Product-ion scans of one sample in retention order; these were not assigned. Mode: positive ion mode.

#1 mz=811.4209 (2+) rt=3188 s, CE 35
<peaks>
1222.509;8%
1166.587;6%
1165.502;23%
1164.462;10%
1066.530;9%
1065.447;5%
995.467;4%
994.435;3%
802.037;4%
794.081;8%
793.154;6%
788.477;23%
737.463;34%
736.798;100%
722.930;18%
681.523;5%
680.384;59%
666.448;17%
</peaks>

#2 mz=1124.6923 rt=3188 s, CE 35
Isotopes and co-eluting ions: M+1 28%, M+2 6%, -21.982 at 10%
<peaks>
1107.845;1%
1106.646;26%
1105.898;6%
1096.654;5%
1067.601;4%
1066.642;100%
1065.843;32%
1062.684;1%
1038.654;5%
1037.804;2%
995.610;8%
994.674;2%
949.602;2%
899.615;1%
864.640;1%
863.929;1%
</peaks>

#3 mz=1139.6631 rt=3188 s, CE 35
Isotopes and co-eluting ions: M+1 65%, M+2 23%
<peaks>
1122.569;2%
1121.567;40%
1111.576;3%
1082.504;3%
1081.548;100%
1053.526;3%
1010.602;4%
914.551;1%
</peaks>

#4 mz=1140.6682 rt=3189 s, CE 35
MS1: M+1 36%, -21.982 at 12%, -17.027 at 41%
<peaks>
1123.571;1%
1122.589;41%
1121.657;6%
1112.662;4%
1083.478;2%
1082.569;100%
1081.572;20%
1054.529;3%
1011.561;3%
915.544;1%
</peaks>

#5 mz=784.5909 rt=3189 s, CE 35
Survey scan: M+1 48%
<peaks>
775.393;30%
767.253;52%
738.230;14%
736.462;14%
735.333;23%
643.380;96%
637.451;15%
622.073;22%
554.122;71%
537.386;17%
520.467;35%
504.451;86%
503.396;15%
502.450;72%
499.583;42%
488.289;24%
311.019;20%
283.180;100%
</peaks>

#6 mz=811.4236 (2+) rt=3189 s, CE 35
<peaks>
1222.553;7%
1221.528;3%
1166.616;7%
1165.518;17%
1164.499;8%
1066.561;8%
995.517;3%
794.630;3%
793.567;7%
788.514;18%
737.909;3%
736.911;100%
727.930;3%
723.021;10%
681.429;3%
680.544;47%
679.924;13%
666.473;11%
</peaks>

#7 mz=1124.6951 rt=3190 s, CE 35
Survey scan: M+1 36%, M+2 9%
<peaks>
1106.551;24%
1096.671;3%
1067.663;4%
1066.534;100%
1062.622;1%
1038.593;3%
995.554;7%
994.585;1%
899.520;1%
864.484;1%
</peaks>

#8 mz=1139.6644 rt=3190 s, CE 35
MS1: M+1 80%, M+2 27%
<peaks>
1122.637;2%
1121.557;37%
1111.539;3%
1082.651;4%
1081.564;100%
1053.508;3%
1010.509;4%
914.479;1%
879.443;1%
</peaks>

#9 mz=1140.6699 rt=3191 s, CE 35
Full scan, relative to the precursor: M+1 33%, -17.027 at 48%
<peaks>
1122.642;34%
1121.708;22%
1112.673;2%
1111.586;1%
1083.638;2%
1082.569;100%
1081.528;48%
1054.597;3%
1053.478;1%
1011.510;4%
1010.581;2%
915.489;1%
</peaks>

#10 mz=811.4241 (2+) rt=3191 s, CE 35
<peaks>
1222.516;8%
1166.510;5%
1165.458;19%
1164.441;7%
1066.498;7%
1065.516;4%
793.700;11%
789.038;4%
788.309;15%
736.980;100%
736.339;13%
728.044;6%
723.554;6%
722.795;11%
680.958;18%
680.203;40%
666.985;5%
666.202;10%
</peaks>

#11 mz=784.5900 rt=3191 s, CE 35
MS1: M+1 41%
<peaks>
766.911;17%
753.599;19%
643.284;50%
630.021;17%
622.487;13%
601.411;24%
558.814;22%
553.977;11%
553.334;100%
529.485;13%
520.436;22%
504.521;42%
502.223;12%
499.440;27%
387.373;16%
371.240;35%
319.296;21%
283.132;23%
</peaks>

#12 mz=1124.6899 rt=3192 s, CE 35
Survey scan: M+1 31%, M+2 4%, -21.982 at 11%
<peaks>
1107.643;1%
1106.572;28%
1096.621;4%
1067.595;3%
1066.616;100%
1065.748;16%
1062.733;1%
1038.592;4%
995.682;6%
994.701;2%
949.637;1%
899.708;1%
864.525;2%
</peaks>

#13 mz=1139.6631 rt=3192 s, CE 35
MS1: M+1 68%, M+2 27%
<peaks>
1122.644;1%
1121.600;39%
1111.594;3%
1082.646;3%
1081.558;100%
1053.673;2%
1010.553;4%
914.412;1%
</peaks>

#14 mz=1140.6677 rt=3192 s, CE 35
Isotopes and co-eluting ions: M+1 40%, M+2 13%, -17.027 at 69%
<peaks>
1122.634;34%
1121.763;14%
1112.585;2%
1083.520;2%
1082.566;100%
1081.568;35%
1054.537;3%
1053.727;1%
1011.549;3%
1010.541;2%
880.481;1%
</peaks>

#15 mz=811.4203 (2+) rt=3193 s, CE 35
<peaks>
1222.478;7%
1166.502;7%
1165.515;19%
1164.471;8%
1066.473;8%
995.488;3%
802.083;4%
793.602;11%
788.539;26%
737.514;24%
736.824;100%
728.035;6%
723.437;5%
722.805;13%
681.062;14%
680.250;51%
667.039;4%
666.240;13%
</peaks>

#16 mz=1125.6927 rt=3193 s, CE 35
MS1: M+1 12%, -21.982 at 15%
<peaks>
1107.672;28%
1106.765;6%
1097.598;5%
1096.472;1%
1081.558;1%
1068.690;4%
1067.644;100%
1066.761;39%
1065.886;3%
1063.655;2%
1039.624;4%
996.667;8%
995.710;5%
950.679;1%
900.634;2%
865.495;2%
864.498;1%
</peaks>

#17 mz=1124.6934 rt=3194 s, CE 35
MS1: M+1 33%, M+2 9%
<peaks>
1107.668;1%
1106.630;26%
1105.720;5%
1096.672;3%
1095.916;1%
1067.725;3%
1066.632;100%
1065.827;29%
1062.716;2%
1038.585;4%
995.573;9%
994.504;2%
949.713;1%
899.573;2%
882.459;1%
864.434;2%
863.557;1%
</peaks>

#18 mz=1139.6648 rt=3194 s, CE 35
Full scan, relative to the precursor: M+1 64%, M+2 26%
<peaks>
1122.675;1%
1121.543;37%
1111.629;3%
1082.543;3%
1081.516;100%
1053.538;3%
1010.582;4%
914.394;1%
879.407;1%
</peaks>

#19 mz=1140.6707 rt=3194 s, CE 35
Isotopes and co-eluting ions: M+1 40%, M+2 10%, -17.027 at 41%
<peaks>
1123.781;1%
1122.596;38%
1121.632;20%
1112.668;3%
1111.685;1%
1083.637;3%
1082.561;100%
1081.570;56%
1054.657;3%
1053.757;2%
1011.534;4%
1010.521;3%
915.646;1%
</peaks>

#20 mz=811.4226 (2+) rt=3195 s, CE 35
<peaks>
1222.665;6%
1221.506;4%
1166.553;4%
1165.556;17%
1164.559;6%
1066.551;8%
995.429;4%
802.115;5%
793.586;11%
788.948;9%
788.341;16%
737.884;5%
736.896;100%
723.493;5%
722.785;10%
680.940;16%
680.214;42%
666.495;12%
</peaks>

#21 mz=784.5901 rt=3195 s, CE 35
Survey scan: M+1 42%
<peaks>
743.171;60%
738.519;23%
727.285;26%
684.417;43%
670.865;25%
643.704;32%
622.423;60%
601.445;47%
553.430;100%
520.546;39%
505.561;23%
504.413;27%
503.813;25%
502.398;21%
397.753;26%
371.308;54%
327.002;27%
283.293;28%
</peaks>

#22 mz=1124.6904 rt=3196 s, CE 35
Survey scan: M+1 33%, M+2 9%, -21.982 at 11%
<peaks>
1106.609;25%
1105.650;8%
1096.721;3%
1095.541;1%
1067.663;3%
1066.624;100%
1065.633;40%
1062.759;1%
1038.651;4%
1037.668;1%
995.583;6%
994.608;4%
949.662;2%
898.583;1%
864.449;2%
863.404;1%
</peaks>

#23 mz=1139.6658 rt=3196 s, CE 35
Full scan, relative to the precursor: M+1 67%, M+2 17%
<peaks>
1122.605;2%
1121.589;38%
1111.568;3%
1082.644;2%
1081.561;100%
1053.632;4%
1010.539;4%
914.649;1%
</peaks>

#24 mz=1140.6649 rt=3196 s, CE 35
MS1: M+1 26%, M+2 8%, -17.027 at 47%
<peaks>
1122.578;38%
1121.593;31%
1112.643;3%
1111.470;2%
1083.460;1%
1082.555;100%
1081.546;88%
1054.556;3%
1053.555;2%
1011.614;4%
1010.474;3%
915.540;1%
914.489;1%
</peaks>

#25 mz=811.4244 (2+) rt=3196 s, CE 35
<peaks>
1222.552;8%
1166.583;5%
1165.533;17%
1164.469;8%
1066.500;8%
1065.388;6%
995.463;4%
802.180;8%
793.668;11%
788.525;25%
737.496;33%
736.786;100%
728.554;5%
723.119;12%
722.466;5%
681.047;15%
680.310;53%
666.479;13%
</peaks>

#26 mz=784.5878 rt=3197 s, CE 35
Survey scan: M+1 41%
<peaks>
770.455;24%
766.596;23%
757.700;18%
706.177;23%
699.365;31%
643.254;100%
642.370;17%
622.490;24%
574.918;22%
561.422;40%
553.402;25%
506.466;58%
505.379;38%
504.441;44%
502.534;42%
481.310;21%
371.264;71%
283.324;41%
</peaks>

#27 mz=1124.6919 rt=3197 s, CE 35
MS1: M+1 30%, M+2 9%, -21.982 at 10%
<peaks>
1107.668;1%
1106.604;29%
1096.667;4%
1067.585;4%
1066.602;100%
1065.824;17%
1062.616;2%
1038.521;5%
995.640;7%
994.843;2%
899.568;1%
864.460;2%
</peaks>

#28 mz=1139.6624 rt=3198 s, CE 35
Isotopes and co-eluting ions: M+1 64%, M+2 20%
<peaks>
1122.641;2%
1121.575;37%
1111.601;3%
1082.547;4%
1081.500;100%
1077.646;1%
1053.520;3%
1010.536;4%
914.589;2%
879.627;1%
</peaks>

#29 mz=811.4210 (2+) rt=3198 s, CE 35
<peaks>
1222.527;5%
1166.559;4%
1165.551;16%
1164.469;5%
1066.444;5%
1065.438;3%
995.482;3%
793.616;6%
788.552;23%
737.945;3%
736.941;100%
728.112;3%
723.547;3%
722.868;13%
681.371;3%
680.555;35%
679.896;15%
666.424;13%
</peaks>

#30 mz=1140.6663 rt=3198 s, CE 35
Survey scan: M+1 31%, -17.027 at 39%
<peaks>
1122.573;38%
1121.606;25%
1112.652;3%
1111.553;2%
1083.561;2%
1082.560;100%
1081.546;71%
1054.594;2%
1053.494;2%
1011.527;3%
1010.648;3%
</peaks>

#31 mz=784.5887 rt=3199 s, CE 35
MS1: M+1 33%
<peaks>
767.163;19%
764.516;16%
643.702;13%
620.957;10%
616.248;14%
604.351;11%
558.632;19%
553.335;100%
520.537;40%
506.488;10%
504.507;15%
503.611;30%
502.603;18%
500.588;11%
485.688;18%
397.233;12%
376.185;14%
353.301;18%
</peaks>

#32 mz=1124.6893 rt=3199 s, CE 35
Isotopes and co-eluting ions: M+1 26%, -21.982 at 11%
<peaks>
1106.595;22%
1096.475;4%
1067.679;3%
1066.488;100%
1062.548;1%
1038.566;3%
995.600;6%
994.457;1%
949.524;1%
899.624;1%
864.499;1%
</peaks>

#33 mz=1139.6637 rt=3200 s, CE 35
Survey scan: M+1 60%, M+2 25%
<peaks>
1122.517;2%
1121.573;37%
1111.602;2%
1082.656;4%
1081.544;100%
1053.658;3%
1010.538;4%
</peaks>

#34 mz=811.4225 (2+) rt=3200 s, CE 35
<peaks>
1222.530;7%
1166.486;7%
1165.454;18%
1164.488;6%
1066.377;6%
1065.349;4%
801.854;6%
793.667;12%
788.511;17%
737.466;32%
736.784;100%
727.935;6%
723.076;10%
722.458;4%
680.534;43%
679.891;16%
666.922;4%
666.120;12%
</peaks>

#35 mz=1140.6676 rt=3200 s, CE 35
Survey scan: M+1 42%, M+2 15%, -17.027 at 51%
<peaks>
1123.699;1%
1122.609;44%
1121.596;26%
1112.685;3%
1111.624;2%
1083.702;2%
1082.581;100%
1081.522;71%
1054.508;3%
1053.463;2%
1011.550;3%
1010.483;3%
915.527;1%
914.575;1%
</peaks>

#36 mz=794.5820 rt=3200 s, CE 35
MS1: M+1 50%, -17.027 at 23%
<peaks>
776.530;14%
738.299;39%
735.605;41%
729.079;26%
694.825;18%
681.175;18%
626.376;22%
615.454;100%
597.586;24%
583.375;14%
553.397;14%
539.575;19%
504.603;31%
502.421;44%
471.370;16%
425.236;14%
409.214;31%
275.217;14%
</peaks>

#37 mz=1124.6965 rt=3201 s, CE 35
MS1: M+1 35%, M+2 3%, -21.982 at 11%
<peaks>
1106.576;23%
1096.716;3%
1067.591;4%
1066.488;100%
1062.495;1%
1038.645;3%
995.658;6%
994.993;2%
949.582;1%
899.530;1%
864.476;2%
</peaks>

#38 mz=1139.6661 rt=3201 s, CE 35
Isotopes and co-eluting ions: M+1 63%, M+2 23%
<peaks>
1122.624;1%
1121.590;38%
1111.597;2%
1082.571;5%
1081.517;100%
1077.655;1%
1053.585;3%
1010.582;3%
914.632;2%
</peaks>

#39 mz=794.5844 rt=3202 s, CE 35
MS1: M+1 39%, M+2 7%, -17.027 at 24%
<peaks>
762.344;36%
759.120;68%
756.765;49%
695.638;28%
667.109;34%
645.613;24%
616.425;38%
615.352;100%
611.614;70%
597.598;46%
592.598;51%
558.540;68%
512.113;28%
503.446;39%
477.370;29%
473.703;27%
449.254;28%
312.221;24%
</peaks>

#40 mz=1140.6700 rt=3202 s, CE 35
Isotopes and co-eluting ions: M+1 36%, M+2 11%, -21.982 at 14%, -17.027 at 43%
<peaks>
1123.516;1%
1122.581;44%
1121.563;14%
1112.788;2%
1112.056;3%
1083.664;2%
1082.576;100%
1081.549;42%
1054.549;3%
1053.517;1%
1011.630;4%
1010.517;2%
915.572;1%
</peaks>

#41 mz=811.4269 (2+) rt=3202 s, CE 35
<peaks>
1223.644;4%
1222.461;6%
1221.574;6%
1166.490;5%
1165.512;19%
1164.494;8%
1066.508;9%
1065.434;5%
794.004;8%
793.367;6%
788.514;25%
737.455;32%
736.762;100%
723.546;4%
722.802;16%
680.955;19%
680.183;44%
666.274;13%
</peaks>

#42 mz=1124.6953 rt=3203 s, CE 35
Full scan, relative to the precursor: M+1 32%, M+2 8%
<peaks>
1107.634;1%
1106.557;24%
1096.567;4%
1067.573;3%
1066.541;100%
1062.785;1%
1038.491;4%
995.573;7%
994.793;1%
949.549;1%
864.509;2%
</peaks>

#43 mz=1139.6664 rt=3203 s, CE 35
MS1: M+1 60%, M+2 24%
<peaks>
1122.608;1%
1121.606;35%
1111.591;3%
1082.493;4%
1081.510;100%
1053.585;3%
1010.631;4%
914.550;2%
879.471;1%
</peaks>

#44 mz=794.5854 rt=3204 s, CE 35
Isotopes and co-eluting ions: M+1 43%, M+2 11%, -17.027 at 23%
<peaks>
776.407;12%
759.510;22%
749.585;20%
724.622;21%
682.732;18%
631.553;20%
615.430;100%
609.138;16%
597.351;29%
595.803;24%
592.282;12%
586.289;18%
571.503;57%
564.490;15%
556.248;18%
499.330;28%
435.348;16%
259.201;15%
</peaks>

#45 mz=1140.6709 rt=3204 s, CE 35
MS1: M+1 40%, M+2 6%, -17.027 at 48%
<peaks>
1123.604;2%
1122.591;34%
1121.707;26%
1112.598;3%
1111.539;1%
1083.576;3%
1082.574;100%
1081.578;53%
1054.642;3%
1053.620;1%
1011.524;4%
1010.521;2%
880.482;1%
</peaks>

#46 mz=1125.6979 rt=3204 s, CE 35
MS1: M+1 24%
<peaks>
1107.626;30%
1106.682;8%
1097.631;5%
1068.645;3%
1067.634;100%
1066.815;37%
1066.027;10%
1063.689;1%
1039.607;4%
996.585;6%
995.562;4%
950.673;1%
900.495;2%
865.572;2%
864.529;1%
</peaks>

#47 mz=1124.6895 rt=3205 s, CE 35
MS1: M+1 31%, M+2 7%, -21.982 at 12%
<peaks>
1106.643;27%
1105.624;12%
1096.618;4%
1095.562;2%
1067.544;3%
1066.602;100%
1065.562;46%
1062.607;2%
1038.636;5%
1037.590;2%
995.629;7%
994.739;4%
949.675;1%
899.688;1%
898.593;1%
864.510;2%
863.541;1%
</peaks>

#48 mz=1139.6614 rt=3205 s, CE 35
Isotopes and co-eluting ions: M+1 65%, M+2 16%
<peaks>
1122.694;1%
1121.583;37%
1111.583;3%
1082.638;3%
1081.586;100%
1053.622;3%
1010.521;4%
914.427;2%
</peaks>

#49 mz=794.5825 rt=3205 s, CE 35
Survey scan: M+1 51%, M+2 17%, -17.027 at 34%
<peaks>
777.808;6%
776.895;14%
755.755;7%
735.786;16%
679.512;13%
675.807;6%
615.570;100%
597.406;13%
594.515;6%
573.372;7%
571.965;6%
524.534;9%
517.324;9%
505.523;6%
497.842;9%
493.076;14%
413.495;8%
335.184;15%
</peaks>

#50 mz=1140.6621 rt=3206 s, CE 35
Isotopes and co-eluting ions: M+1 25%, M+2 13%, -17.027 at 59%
<peaks>
1122.567;44%
1121.606;28%
1112.621;3%
1111.584;2%
1083.663;2%
1082.575;100%
1081.601;69%
1054.654;4%
1053.553;2%
1011.532;4%
1010.460;3%
915.476;1%
914.521;1%
</peaks>

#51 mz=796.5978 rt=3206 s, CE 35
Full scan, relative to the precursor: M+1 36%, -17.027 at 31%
<peaks>
778.607;18%
768.392;15%
750.237;20%
737.596;45%
736.935;19%
618.033;27%
617.293;100%
599.679;15%
555.113;67%
553.300;56%
543.007;15%
499.255;32%
497.223;32%
361.436;17%
337.110;16%
317.212;17%
292.901;16%
277.093;16%
</peaks>

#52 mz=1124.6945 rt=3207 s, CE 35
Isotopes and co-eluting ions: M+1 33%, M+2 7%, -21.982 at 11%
<peaks>
1107.567;1%
1106.492;30%
1096.642;4%
1067.733;3%
1066.640;100%
1065.819;25%
1062.791;2%
1038.623;4%
995.515;7%
994.479;2%
949.566;2%
899.618;2%
898.607;1%
864.473;2%
</peaks>

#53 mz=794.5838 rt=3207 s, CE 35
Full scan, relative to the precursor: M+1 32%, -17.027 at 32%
<peaks>
777.503;47%
776.660;83%
772.479;25%
759.080;37%
735.363;23%
615.568;100%
592.360;26%
583.468;23%
565.259;24%
562.463;30%
558.354;48%
545.720;35%
502.378;25%
499.349;37%
409.874;47%
409.230;27%
335.232;33%
319.248;23%
</peaks>

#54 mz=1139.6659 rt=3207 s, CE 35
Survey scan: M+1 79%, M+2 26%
<peaks>
1122.557;1%
1121.511;37%
1111.698;3%
1082.603;3%
1081.528;100%
1053.590;3%
1010.493;5%
</peaks>

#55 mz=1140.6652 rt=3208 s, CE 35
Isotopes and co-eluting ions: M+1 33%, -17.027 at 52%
<peaks>
1122.581;39%
1121.594;38%
1112.557;3%
1111.514;3%
1083.489;1%
1082.573;98%
1081.623;100%
1054.643;3%
1053.571;2%
1011.603;4%
1010.555;4%
915.607;1%
914.486;1%
879.402;1%
</peaks>

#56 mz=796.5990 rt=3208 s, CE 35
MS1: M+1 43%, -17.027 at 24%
<peaks>
760.935;41%
737.524;39%
617.699;86%
617.047;56%
599.327;44%
593.568;25%
559.754;41%
555.338;66%
553.222;91%
548.838;22%
499.328;100%
497.242;62%
361.352;39%
337.300;58%
335.184;35%
333.335;27%
319.316;32%
317.248;49%
</peaks>

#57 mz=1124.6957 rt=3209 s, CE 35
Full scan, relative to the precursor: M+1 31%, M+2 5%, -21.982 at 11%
<peaks>
1107.636;1%
1106.567;26%
1096.621;4%
1067.626;6%
1066.601;100%
1065.784;13%
1062.834;2%
1038.583;4%
995.558;6%
994.705;1%
949.530;1%
864.516;2%
</peaks>

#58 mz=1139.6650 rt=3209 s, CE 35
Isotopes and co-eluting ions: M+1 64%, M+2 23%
<peaks>
1122.641;1%
1121.595;40%
1111.582;3%
1082.599;3%
1081.546;100%
1053.502;3%
1010.651;4%
914.592;2%
</peaks>

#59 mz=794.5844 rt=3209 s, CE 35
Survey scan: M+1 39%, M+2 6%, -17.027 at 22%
<peaks>
777.275;18%
766.054;10%
760.193;38%
685.339;13%
668.430;9%
654.283;22%
647.720;8%
615.393;100%
611.450;11%
593.260;17%
556.624;13%
524.638;15%
505.241;16%
502.180;26%
431.190;8%
319.353;7%
317.339;11%
262.074;7%
</peaks>

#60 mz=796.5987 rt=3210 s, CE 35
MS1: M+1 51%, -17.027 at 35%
<peaks>
761.325;28%
737.388;26%
617.510;86%
599.419;28%
561.382;15%
555.139;79%
553.182;69%
499.401;100%
498.325;25%
497.247;69%
359.371;31%
343.307;16%
337.327;24%
336.389;16%
335.244;39%
333.229;29%
317.265;59%
275.094;32%
</peaks>

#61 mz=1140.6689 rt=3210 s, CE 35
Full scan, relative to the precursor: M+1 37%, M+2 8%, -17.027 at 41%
<peaks>
1122.543;35%
1121.598;36%
1112.606;2%
1111.518;3%
1083.475;1%
1082.552;88%
1081.637;100%
1054.603;3%
1053.602;2%
1011.555;4%
1010.561;4%
915.562;1%
914.500;1%
</peaks>

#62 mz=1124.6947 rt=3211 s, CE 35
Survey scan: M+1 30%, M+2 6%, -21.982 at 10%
<peaks>
1106.586;24%
1105.777;5%
1096.638;4%
1067.568;4%
1066.583;100%
1065.694;26%
1062.661;2%
1038.585;4%
995.599;6%
994.708;2%
899.606;1%
864.448;2%
</peaks>

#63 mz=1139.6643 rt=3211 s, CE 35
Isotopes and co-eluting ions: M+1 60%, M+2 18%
<peaks>
1122.560;1%
1121.561;38%
1111.618;2%
1082.616;3%
1081.509;100%
1053.501;3%
1010.502;4%
914.483;1%
</peaks>

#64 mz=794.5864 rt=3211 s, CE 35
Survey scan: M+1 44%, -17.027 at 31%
<peaks>
776.740;20%
759.428;44%
741.338;18%
735.426;21%
734.513;22%
727.439;20%
654.903;22%
615.521;100%
597.426;33%
593.455;18%
587.479;36%
569.740;31%
558.659;32%
553.694;57%
513.815;20%
504.587;19%
499.345;20%
409.919;23%
</peaks>

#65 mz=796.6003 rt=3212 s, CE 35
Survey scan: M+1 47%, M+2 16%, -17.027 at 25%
<peaks>
779.449;13%
778.000;19%
738.723;12%
696.804;14%
617.520;100%
599.496;19%
555.180;67%
553.127;98%
507.560;14%
499.181;35%
497.367;26%
480.213;11%
379.040;14%
377.354;13%
361.209;19%
335.129;27%
319.304;34%
263.291;14%
</peaks>

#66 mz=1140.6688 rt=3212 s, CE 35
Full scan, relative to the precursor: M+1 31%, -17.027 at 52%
<peaks>
1123.544;1%
1122.583;46%
1121.672;16%
1112.654;3%
1083.572;2%
1082.607;100%
1081.749;53%
1054.702;3%
1053.730;2%
1011.651;4%
1010.522;2%
915.508;1%
880.523;1%
</peaks>

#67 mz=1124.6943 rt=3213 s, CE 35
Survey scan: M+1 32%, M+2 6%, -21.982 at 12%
<peaks>
1107.611;1%
1106.499;29%
1096.592;4%
1067.579;3%
1066.607;100%
1065.700;18%
1062.811;1%
1038.644;4%
995.633;7%
994.558;2%
949.515;1%
899.568;1%
864.402;2%
863.421;1%
</peaks>

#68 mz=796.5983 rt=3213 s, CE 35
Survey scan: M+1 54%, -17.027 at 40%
<peaks>
778.696;17%
750.192;15%
702.015;18%
665.506;15%
617.469;58%
599.613;18%
565.194;13%
555.090;81%
553.397;50%
547.984;14%
502.460;18%
499.254;100%
497.342;19%
391.249;13%
359.366;14%
337.232;17%
335.308;15%
317.338;43%
</peaks>

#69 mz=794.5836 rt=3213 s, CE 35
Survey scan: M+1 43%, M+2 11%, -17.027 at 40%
<peaks>
749.449;22%
734.661;16%
683.608;17%
680.085;40%
653.678;25%
615.426;100%
592.216;15%
566.134;17%
560.162;27%
555.475;38%
523.759;29%
505.315;17%
502.249;19%
496.232;16%
488.308;25%
484.030;18%
435.488;25%
337.948;16%
</peaks>

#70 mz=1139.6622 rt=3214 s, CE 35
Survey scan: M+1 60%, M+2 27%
<peaks>
1122.430;1%
1121.545;39%
1111.650;2%
1082.616;3%
1081.519;100%
1077.555;1%
1053.570;3%
1010.584;4%
914.388;1%
879.467;1%
</peaks>

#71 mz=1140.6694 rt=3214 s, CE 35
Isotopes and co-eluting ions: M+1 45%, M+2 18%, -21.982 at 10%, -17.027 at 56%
<peaks>
1122.561;42%
1121.557;28%
1112.662;3%
1111.649;3%
1083.589;2%
1082.556;100%
1081.591;85%
1054.583;3%
1053.555;2%
1011.602;5%
1010.551;4%
915.679;1%
914.619;2%
880.418;1%
879.453;1%
</peaks>

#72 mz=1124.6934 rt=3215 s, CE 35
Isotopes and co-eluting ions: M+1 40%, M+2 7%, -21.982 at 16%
<peaks>
1106.660;23%
1106.048;7%
1096.719;3%
1067.660;3%
1066.610;100%
1065.711;16%
1062.659;1%
1038.655;5%
995.580;6%
994.556;2%
949.620;1%
899.647;2%
864.535;2%
</peaks>

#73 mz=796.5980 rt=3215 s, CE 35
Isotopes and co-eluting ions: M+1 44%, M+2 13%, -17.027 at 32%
<peaks>
779.768;36%
761.238;25%
715.550;14%
656.504;19%
620.416;14%
617.506;100%
599.396;31%
555.244;69%
553.287;63%
545.437;16%
500.410;14%
499.351;77%
497.233;28%
463.506;16%
391.076;26%
337.346;93%
319.340;26%
293.243;17%
</peaks>

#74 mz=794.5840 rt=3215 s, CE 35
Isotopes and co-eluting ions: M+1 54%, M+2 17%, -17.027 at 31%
<peaks>
777.776;13%
776.106;27%
767.648;30%
764.518;16%
704.892;11%
658.744;11%
615.523;100%
553.281;13%
551.176;13%
515.427;47%
502.357;38%
501.310;22%
472.494;52%
402.398;12%
367.229;10%
337.267;29%
271.273;13%
242.211;32%
</peaks>

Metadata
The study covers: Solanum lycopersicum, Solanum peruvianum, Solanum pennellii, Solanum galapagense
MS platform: LTQ-FT (Thermo Fisher Scientific)
Run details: tissue: fruit; cultivar: Furikoma; organism: Solanum lycopersicum
Title: Comparison of fruit metabolites among tomato varieties 2
